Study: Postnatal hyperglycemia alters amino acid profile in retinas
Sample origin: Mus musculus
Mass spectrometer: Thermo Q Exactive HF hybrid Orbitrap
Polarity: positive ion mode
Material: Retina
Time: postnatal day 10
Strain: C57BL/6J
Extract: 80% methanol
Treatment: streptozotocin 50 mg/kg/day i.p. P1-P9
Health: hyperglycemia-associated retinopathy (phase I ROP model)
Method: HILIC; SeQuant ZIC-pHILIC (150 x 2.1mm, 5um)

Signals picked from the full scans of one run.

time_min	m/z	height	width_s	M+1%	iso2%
11.93	301.1268	2.1e5	16	-	-
11.93	163.0711	1.4e5	12	-	-
11.93	421.1107	1.3e5	13	-	-
11.93	153.0457	1.2e5	12	-	-
11.93	378.0685	1.2e5	9	-	-
11.93	222.8032	1.1e5	7	-	-
11.93	611.1024	9.5e4	13	-	-
11.93	153.0480	9.3e4	9	-	-
11.93	356.0866	7.3e4	13	-	-
11.93	114.0609	7.3e4	9	-	-
11.95	259.0591	1.3e5	13	-	-
11.95	178.0087	6.8e4	13	-	-
11.95	147.1092	6.4e4	20	-	-
11.95	100.0762	5.4e4	26	-	-
11.95	227.0518	4.0e4	10	-	-
11.97	117.0662	3.8e5	7	-	-
11.97	76.0521	3.3e5	10	-	-
11.97	76.0282	2.2e5	5	-	-
11.97	118.0386	9.6e4	5	-	-
11.97	194.0843	8.7e4	36	-	-
11.97	190.0474	8.7e4	10	-	-
11.97	253.0081	7.7e4	13	-	-
11.97	135.0222	4.6e4	7	-	-
11.97	213.0940	3.6e4	7	-	-
12.00	266.1230	3.2e5	16	14	-
12.00	306.0581	2.8e5	11	-	-
12.00	195.0027	1.9e5	13	-	-
12.00	157.0606	1.3e5	16	-	-
12.00	156.0267	1.1e5	13	-	-
12.00	364.0635	1.0e5	10	-	-
12.00	288.1186	9.8e4	19	-	-
12.00	156.1117	9.7e4	20	-	-
12.00	363.1364	8.9e4	10	-	-
12.00	453.1009	8.9e4	12	-	-
12.00	267.0817	8.2e4	8	-	-
12.00	210.0869	8.1e4	12	-	-
12.00	228.1106	7.7e4	10	-	-
12.00	231.0259	6.8e4	16	-	-
12.00	77.0370	6.7e4	13	-	-
12.00	111.0750	6.5e4	17	-	-
12.00	184.1064	5.7e4	8	-	-
12.00	172.0715	5.5e4	14	-	-
12.00	410.0585	4.9e4	9	-	-
12.00	595.7225	4.7e4	10	-	-
12.00	260.0267	4.6e4	16	-	-
12.00	129.0660	4.3e4	26	-	-
12.00	325.6207	3.3e4	10	-	-
12.00	323.1444	3.1e4	11	-	-
12.02	79.0437	3.4e5	13	-	-
12.02	310.1129	1.6e5	11	-	-
12.02	248.0526	1.5e5	10	-	-
12.02	119.0584	1.5e5	13	-	-
12.02	450.0184	1.2e5	16	-	-
12.02	271.1034	1.2e5	17	-	-
12.02	375.1983	9.9e4	17	-	-
12.02	216.1198	9.6e4	9	-	-
12.02	92.0470	8.8e4	18	-	-
12.02	329.1485	7.9e4	10	-	-
12.02	130.0612	4.9e4	13	-	-
12.02	388.0765	4.6e4	9	-	-
12.02	665.0744	4.1e4	10	-	-
12.02	468.0640	3.3e4	6	-	-
12.02	254.0187	3.1e4	7	-	-
12.04	431.1189	3.3e5	10	-	-
12.04	76.0517	2.8e5	8	-	-
12.04	76.0279	2.7e5	9	-	-
12.04	198.0524	2.6e5	14	-	-
12.04	106.0697	1.8e5	13	-	-
12.04	95.0610	1.1e5	74	-	-
12.04	101.0350	5.9e4	13	-	-
12.04	306.0928	4.3e4	13	-	-
12.04	530.0913	3.6e4	14	-	-
12.04	628.3066	3.3e4	10	-	-
12.04	191.1638	3.1e4	22	-	-
12.07	106.0303	2.4e5	10	-	-
12.07	458.0806	1.4e5	12	-	-
12.07	643.0931	1.3e5	10	-	-
12.07	325.1191	8.2e4	17	-	-
12.07	230.0954	7.7e4	24	-	-
12.07	278.0630	7.2e4	13	-	-
12.07	219.0972	6.4e4	13	-	-
12.07	328.1247	6.3e4	13	-	-
12.07	222.8040	5.5e4	8	-	-
12.07	249.1077	4.6e4	12	-	-
12.07	198.1234	4.5e4	54	-	-
12.07	320.0364	4.0e4	12	-	-
12.07	130.0230	3.8e4	13	-	-
12.07	183.3844	3.5e4	7	-	-
12.07	100.0510	3.5e4	12	-	-
12.09	118.0794	1.0e5	48	-	-
12.09	427.1505	8.0e4	12	-	-
12.09	225.0536	7.4e4	13	-	-
12.09	562.0807	7.2e4	10	-	-
12.09	93.0453	3.5e4	44	-	-
12.11	400.0749	1.5e5	12	-	-
12.11	540.0990	1.3e5	10	-	-
12.11	156.1127	9.3e4	10	-	-
12.11	216.1215	7.6e4	6	-	-
12.11	346.1340	6.9e4	13	-	-
12.11	345.1402	6.3e4	10	-	-
12.11	212.1522	5.5e4	9	-	-
12.11	428.1788	4.8e4	13	-	-
12.11	316.1234	4.7e4	13	-	-
12.11	325.1059	4.4e4	16	-	-
12.11	231.0643	4.3e4	13	-	-
12.11	276.1660	4.1e4	12	-	-
12.11	336.0685	3.8e4	10	-	-
12.11	683.1204	3.5e4	9	-	-
12.11	81.0454	3.3e4	118	-	-
12.11	109.0540	3.1e4	14	-	-
12.14	214.0906	2.5e5	36	-	-
12.14	187.0185	2.1e5	12	-	-
12.14	158.1539	1.5e5	27	-	-
12.14	309.1287	1.4e5	16	-	-
12.14	246.0791	1.2e5	27	-	-
12.14	427.0984	1.1e5	9	-	-
12.14	431.0725	9.4e4	14	-	-
12.14	319.1191	7.1e4	28	-	-
12.14	190.1071	6.5e4	271	-	-
12.14	106.1096	3.4e4	9	-	-
12.14	551.9889	3.4e4	13	-	-
12.14	823.1448	3.1e4	10	-	-
12.16	196.0394	3.6e5	18	-	-
12.16	430.0854	2.9e5	11	14	-
12.16	184.0296	2.8e5	10	-	-
12.16	258.1179	2.7e5	15	7	-
12.16	97.0290	1.7e5	13	-	-
12.16	146.0270	1.4e5	18	-	-
12.16	276.2021	8.7e4	9	-	-
12.16	508.1091	7.5e4	14	-	-
12.16	395.1088	7.2e4	11	-	-
12.16	212.1501	6.5e4	22	-	-
12.16	259.0920	4.7e4	12	-	-
12.16	164.0846	4.7e4	51	-	-
12.16	107.0473	4.3e4	13	-	-
12.16	511.0963	4.0e4	12	-	-
12.16	671.0610	3.4e4	8	-	-
12.19	204.0864	3.7e5	15	-	-
12.19	176.1444	2.8e5	12	-	-
12.19	347.0246	2.5e5	17	12	-
12.19	318.1768	2.2e5	15	17	-
12.19	159.1121	9.2e4	11	-	-
12.19	536.0789	8.8e4	11	-	-
12.19	713.1316	8.1e4	10	27	-
12.19	133.0972	7.8e4	12	-	-
12.19	252.1075	6.1e4	15	-	-
12.19	168.0653	5.0e4	8	-	-
12.19	249.0631	4.7e4	19	-	-
12.19	216.6135	4.2e4	16	-	-
12.19	160.0967	4.1e4	33	-	-
12.19	213.0398	3.1e4	11	-	-
12.21	245.0605	3.8e5	14	16	-
12.21	298.1006	1.9e5	16	-	-
12.21	275.0521	1.3e5	14	-	-
12.21	277.1155	6.9e4	14	-	-
12.21	150.0341	4.0e4	17	-	-
12.24	625.1156	3.5e5	15	20	6
12.24	177.1000	2.7e5	15	7	-
12.24	112.0509	1.9e5	19	-	-
12.24	234.0246	1.6e5	14	-	-
12.24	114.0553	9.3e4	16	-	-
12.24	432.2200	8.4e4	14	-	-
12.24	138.0549	8.3e4	15	-	-
12.24	200.1027	8.2e4	14	-	-
12.24	422.0359	7.4e4	17	-	-
12.24	150.0137	7.1e4	19	-	-
12.24	276.0353	7.0e4	12	-	-
12.24	290.0199	6.2e4	15	-	-
12.24	359.1684	4.8e4	19	-	-
12.24	558.0605	4.4e4	10	-	-
12.24	387.1903	3.6e4	11	-	-
12.24	405.0090	3.3e4	14	-	-
12.26	70.0659	1.3e5	15	-	-
12.26	351.1982	9.6e4	11	-	-
12.26	115.0869	8.8e4	16	-	-
12.26	164.0552	6.6e4	15	-	-
12.26	216.0142	6.1e4	12	-	-
12.26	160.0734	4.2e4	14	-	-
12.26	202.2276	3.8e4	84	-	-
12.26	188.0551	3.3e4	14	-	-
12.28	130.0976	3.3e4	19	-	-
12.30	615.1549	2.4e5	13	27	9
12.30	630.0710	1.6e5	18	19	-
12.30	305.1451	7.3e4	12	-	-
12.30	360.1496	6.3e4	21	-	-
12.30	159.1133	6.1e4	11	-	-
12.30	652.0533	5.6e4	12	-	-
12.30	292.1022	5.0e4	16	-	-
12.30	257.0417	4.9e4	15	-	-
12.30	369.0065	4.5e4	18	-	-
12.30	132.1048	3.7e4	15	-	-
12.30	233.9145	3.5e4	67	-	-
12.32	176.1461	2.0e5	9	-	-
12.32	324.0587	1.7e5	15	-	-
12.32	239.0311	7.8e4	12	-	-
12.32	443.1343	5.7e4	20	-	-
12.32	274.0918	4.1e4	13	-	-
12.32	235.9126	3.2e4	27	-	-
12.37	336.1397	2.3e5	15	13	-
12.37	260.0526	2.1e5	13	-	-
12.37	637.1366	4.9e4	13	24	-
12.37	297.0342	4.8e4	13	-	-
12.37	171.0052	3.6e4	12	-	-
12.39	358.1216	2.8e5	12	13	-
12.39	246.1557	2.0e5	13	9	13
12.39	241.1291	1.7e5	15	11	-
12.39	250.0931	1.2e5	19	12	-
12.39	212.1479	8.3e4	5	-	-
12.39	156.1112	7.7e4	10	-	-
12.39	282.0345	5.7e4	11	-	-
12.39	272.1712	5.6e4	16	-	-
12.39	218.1133	3.1e4	13	-	-
12.41	298.0964	6.6e4	22	-	-
12.43	191.0660	3.9e5	14	5	-
12.43	234.0767	1.9e5	26	-	-
12.43	332.1560	1.4e5	14	15	-
12.43	149.0557	5.6e4	14	-	-
12.43	146.1652	5.2e4	21	-	-
12.43	162.9843	4.5e4	50	-	-
12.43	399.0005	3.6e4	17	-	-
12.46	120.0658	2.3e5	65	-	-
12.46	137.0458	1.9e5	17	-	-
12.46	128.9537	1.6e5	12	-	-
12.46	371.0360	1.5e5	11	-	-
12.46	213.0479	1.4e5	12	-	-
12.46	365.1052	1.0e5	15	-	-
12.46	255.0641	9.9e4	11	-	-
12.46	97.9919	9.8e4	36	-	-
12.46	148.0038	8.4e4	16	-	-
12.46	284.0849	5.6e4	14	-	-
12.46	302.1636	5.6e4	19	23	-
12.46	169.9857	5.5e4	15	-	-
12.46	162.0872	4.9e4	14	-	-
12.46	178.0586	4.0e4	16	-	-
12.46	169.0582	3.7e4	19	-	-
12.46	393.0178	3.2e4	11	-	-
12.50	255.0083	9.5e4	13	-	-
12.50	450.1580	7.7e4	12	27	-
12.50	156.1124	6.8e4	23	-	-
12.50	274.9898	3.8e4	11	-	-
12.50	244.1652	3.5e4	19	-	-
12.50	260.0737	3.3e4	12	-	-
12.53	218.1497	1.7e5	14	10	-
12.53	253.0080	1.3e5	12	-	-
12.53	276.1662	7.3e4	15	-	-
12.53	330.0726	7.3e4	19	-	-
12.53	227.0635	3.7e4	23	-	-
12.55	170.0117	8.1e4	12	-	-
12.55	263.0304	4.4e4	12	-	-
12.55	207.9719	4.4e4	10	-	-
12.55	233.0265	3.5e4	21	-	-
12.55	257.0739	3.3e4	10	-	-
12.57	185.9901	2.2e5	10	-	-
12.57	158.1287	4.3e4	22	-	-
12.60	134.0812	2.7e5	12	-	-
12.60	241.9852	8.4e4	10	-	-
12.60	156.1110	5.8e4	12	-	-
12.60	304.0999	5.7e4	12	-	-
12.60	148.0715	3.3e4	14	-	-
12.62	235.0922	3.5e5	15	8	-
12.62	136.0618	2.1e5	90	-	-
12.62	205.0347	1.9e5	19	-	-
12.62	327.0088	1.4e5	10	-	-
12.62	270.1002	7.1e4	14	-	-
12.62	364.9938	6.9e4	10	-	-
12.62	184.1171	6.4e4	15	-	-
12.62	273.1189	6.1e4	12	-	-
12.62	303.1771	5.1e4	12	-	-
12.62	468.0285	5.1e4	9	-	-
12.62	120.9664	4.6e4	36	-	-
12.62	262.0262	3.6e4	14	-	-
12.62	404.0497	3.6e4	8	-	-
12.62	245.0740	3.4e4	14	-	-
12.62	488.0028	3.0e4	8	-	-
12.64	277.1390	3.6e5	11	13	-
12.64	446.0463	2.0e5	11	-	-
12.64	505.2365	5.4e4	12	-	-
12.64	347.1669	4.2e4	11	-	-
12.67	142.0566	2.1e5	7	-	-
12.67	141.9954	1.8e5	8	-	-
12.67	343.0119	1.7e5	11	-	-
12.67	172.0716	1.5e5	15	-	-
12.67	466.0206	8.8e4	9	-	-
12.67	587.0659	6.9e4	8	-	-
12.67	382.0679	6.0e4	11	-	-
12.67	275.1709	4.7e4	12	-	-
12.67	523.0870	4.0e4	9	-	-
12.67	728.0855	3.2e4	7	-	-
12.69	565.0839	2.1e5	8	11	-
12.69	106.0867	2.0e5	27	-	-
12.69	325.0920	1.4e5	11	-	-
12.69	257.1526	1.0e5	15	11	-
12.69	706.1036	5.9e4	7	-	-
12.69	291.1117	4.9e4	15	-	-
12.71	353.1138	2.5e5	11	8	-
12.71	282.1180	2.1e5	14	11	-
12.71	184.0291	1.0e5	9	-	-
12.71	663.0615	5.6e4	7	-	-
12.71	522.0415	4.6e4	10	-	-
12.71	158.0559	4.5e4	12	-	-
12.71	176.0795	4.2e4	14	-	-
12.71	544.0235	3.8e4	8	-	-
12.75	545.9873	4.7e4	14	-	-
12.75	175.0401	3.7e4	15	-	-
12.78	278.1244	4.0e5	30	11	-
12.78	262.1030	2.4e5	16	9	-
12.78	372.0452	9.1e4	16	-	-
12.78	213.0155	7.0e4	14	-	-
12.78	143.0234	5.8e4	14	-	-
12.78	212.0385	5.7e4	17	-	-
12.78	422.9784	5.2e4	15	-	-
12.78	381.0221	4.4e4	11	-	-
12.78	403.0040	3.9e4	11	-	-
12.78	142.1182	3.8e4	8	-	-
12.78	141.9337	3.2e4	10	-	-
12.78	261.1190	3.1e4	15	-	-
12.80	97.0290	2.2e5	14	-	-
12.80	465.0783	1.8e5	12	13	-
12.80	221.0766	1.5e5	14	8	-
12.80	248.0527	8.2e4	28	-	-
12.80	218.9840	5.1e4	36	-	-
12.80	261.9849	4.7e4	23	-	-
12.80	192.0500	4.6e4	14	-	-
12.80	276.0840	4.4e4	10	-	-
12.80	271.1049	3.8e4	22	-	-
12.80	163.0614	3.5e4	30	-	-
12.80	478.9990	3.4e4	10	-	-
12.83	142.0568	2.3e5	14	-	-
12.83	240.0029	7.7e4	14	-	-
12.83	212.1508	5.4e4	26	-	-
12.83	337.9798	4.4e4	14	-	-
12.85	338.0760	2.7e5	11	7	-
12.87	299.9697	8.3e4	21	-	-
12.87	379.9362	6.5e4	18	-	-
12.87	346.0407	6.2e4	17	-	-
12.87	422.0358	5.4e4	13	-	-
12.87	502.9445	4.1e4	11	-	-
12.89	402.0559	8.8e4	14	-	-
12.89	248.0874	5.5e4	19	-	-
12.91	98.9847	2.1e5	15	-	-
12.91	116.0111	1.3e5	15	-	-
12.91	243.0262	1.1e5	26	-	-
12.91	270.0638	8.8e4	15	9	-
12.94	278.0632	2.2e5	14	6	-
12.94	459.9026	5.3e4	12	-	-
12.94	334.1176	4.6e4	15	-	-
12.94	196.9609	4.4e4	14	-	-
12.94	416.8602	3.5e4	14	-	-
12.96	261.0367	1.2e5	26	-	-
12.96	336.8938	7.5e4	18	-	-
12.96	140.0108	7.3e4	17	-	-
12.96	109.0288	6.4e4	12	-	-
12.96	353.9204	4.8e4	19	-	-
12.99	437.1337	3.5e5	14	15	4
12.99	256.9275	1.4e5	23	-	-
12.99	283.0186	1.1e5	19	-	-
12.99	279.6858	7.0e4	27	-	-
12.99	358.8757	4.2e4	19	-	-
13.01	335.0734	2.0e5	11	9	-
13.01	88.1127	3.7e4	19	-	-
13.01	401.9182	3.5e4	22	-	-
13.05	176.9615	2.2e5	38	-	-
13.05	171.0052	3.1e4	12	-	-
13.08	278.9095	7.8e4	23	-	-
13.10	338.9017	4.2e4	22	-	-
13.12	380.8579	3.6e4	22	-	-
13.14	233.1130	2.6e5	12	8	-
13.16	329.1565	4.0e4	16	-	-
13.16	193.9879	3.2e4	41	-	-
13.19	240.9247	6.9e4	25	-	-
13.19	758.5725	5.3e4	23	48	-
13.21	273.0367	1.7e5	15	8	-
13.21	947.9643	1.6e5	26	93	-
13.21	219.0051	1.1e5	14	-	-
13.21	237.0156	1.0e5	14	-	-
13.21	572.2706	8.9e4	17	-	-
13.21	759.1737	8.4e4	31	-	-
13.21	389.1317	6.5e4	15	-	-
13.21	469.0497	5.7e4	14	-	-
13.21	291.0472	4.8e4	15	-	-
13.23	262.9066	4.3e4	19	-	-
13.25	948.2149	3.2e5	26	-	-
13.25	508.0033	2.2e5	18	11	-
13.25	313.0291	1.4e5	13	8	-
13.25	758.9732	1.0e5	25	-	-
13.25	758.7728	9.5e4	26	-	-
13.25	308.0741	6.4e4	15	-	-
13.25	778.3861	5.4e4	24	-	-
13.25	759.3736	4.5e4	37	-	-
13.25	218.1246	4.3e4	15	-	-
13.25	101.1079	4.1e4	23	-	-
13.25	778.6373	3.7e4	21	-	-
13.25	529.9851	3.3e4	14	-	-
13.25	285.1207	3.2e4	34	-	-
13.28	142.9481	2.1e5	25	-	-
13.28	303.0473	8.9e4	15	-	-
13.28	198.9433	5.5e4	31	-	-
13.28	991.2307	3.7e4	29	-	-
13.28	321.0579	3.7e4	14	-	-
13.28	522.2032	3.6e4	19	-	-
